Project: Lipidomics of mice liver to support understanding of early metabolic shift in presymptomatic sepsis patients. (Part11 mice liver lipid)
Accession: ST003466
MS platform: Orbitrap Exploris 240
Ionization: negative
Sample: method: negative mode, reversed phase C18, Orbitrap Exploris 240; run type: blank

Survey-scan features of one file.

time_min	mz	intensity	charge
16.29	774.801	2.7e4	-
16.29	682.819	2.5e4	-
16.30	830.759	3.1e4	-
16.30	392.856	2.9e4	-
16.30	227.494	2.7e4	-
16.30	589.901	2.7e4	-
16.30	516.826	2.4e4	-
16.31	334.940	2.6e4	-
16.31	618.844	2.5e4	-
16.32	564.820	3.9e4	-
16.32	546.909	2.6e4	-
16.32	396.000	2.5e4	-
16.33	783.771	3.1e4	-
16.33	529.869	2.4e4	-
16.34	879.665	3.3e4	-
16.34	782.761	2.7e4	-
16.34	729.178	2.7e4	-
16.35	488.886	4.5e4	-
16.35	492.109	3.3e4	-
16.35	218.934	3.3e4	-
16.35	805.623	3.2e4	-
16.35	987.697	3.2e4	-
16.35	271.921	2.8e4	-
16.35	750.805	2.7e4	-
16.35	585.271	2.7e4	-
16.35	243.947	2.6e4	-
16.36	311.944	5.0e4	-
16.36	912.789	3.7e4	-
16.36	678.804	3.1e4	-
16.36	851.762	3.0e4	-
16.36	380.863	2.7e4	-
16.36	460.105	2.7e4	-
16.36	550.858	2.5e4	-
16.37	639.856	3.2e4	-
16.37	593.123	3.2e4	-
16.37	921.709	2.9e4	-
16.37	870.804	2.6e4	-
16.37	858.767	2.5e4	-
16.38	417.899	2.9e4	-
16.38	494.106	2.5e4	-
